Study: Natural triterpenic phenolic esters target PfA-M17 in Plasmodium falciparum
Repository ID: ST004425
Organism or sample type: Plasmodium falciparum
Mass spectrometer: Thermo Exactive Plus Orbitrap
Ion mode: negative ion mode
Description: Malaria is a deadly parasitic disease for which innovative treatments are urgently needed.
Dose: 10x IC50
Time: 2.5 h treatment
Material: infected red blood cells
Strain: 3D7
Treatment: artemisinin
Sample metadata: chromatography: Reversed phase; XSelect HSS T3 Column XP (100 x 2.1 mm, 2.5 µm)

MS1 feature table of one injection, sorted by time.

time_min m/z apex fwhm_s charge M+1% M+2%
1.45 658.253 9.3e5 5 1 26 6
1.45 240.089 4.0e5 3 - - -
1.46 422.141 1.0e6 8 1 14 4
1.47 603.221 5.4e5 8 - - -
1.48 320.073 8.8e5 8 - - -
1.48 130.050 5.2e5 5 - - -
1.48 561.174 4.0e5 8 1 15 -
1.49 425.144 1.7e6 11 1 12 2
1.49 378.109 1.6e6 7 1 10 4
1.49 281.029 4.0e5 9 - - -
1.49 174.956 3.6e5 6 - - -
1.50 323.076 2.1e6 11 - - -
1.51 217.002 4.0e5 8 - - -
1.52 114.055 6.8e5 6 - - -
1.53 242.073 4.7e5 4 - - -
1.53 272.089 3.7e5 12 1 10 -
1.56 89.024 4.8e5 10 - - -
1.59 242.085 4.5e5 9 - - -
1.61 324.081 1.3e6 16 1 9 2
1.61 222.014 9.3e5 13 - - -
1.61 116.928 6.5e5 18 - - -
1.61 116.071 5.4e5 2 - - -
1.61 156.990 4.9e5 8 - - -
1.61 286.085 3.6e5 16 1 9 -
1.64 116.071 3.6e6 7 1 6 -
1.66 299.136 6.3e5 5 1 10 -
1.67 198.074 1.4e6 7 1 8 1
1.67 96.969 4.1e5 11 - - -
1.68 155.001 6.6e5 13 - - -
1.68 174.956 4.5e5 11 - - -
1.69 140.011 1.2e6 2 - - -
1.71 174.956 4.8e5 5 - - -
1.71 142.019 4.3e5 38 - - -
1.72 128.071 6.0e5 2 - - -
1.73 116.071 1.5e6 2 - - -
1.73 156.990 6.1e5 67 - - -
1.76 116.928 8.1e5 3 - - -
1.76 96.969 5.1e5 5 - - -
1.81 223.019 1.6e6 58 - - -
1.81 116.928 8.4e5 3 - - -
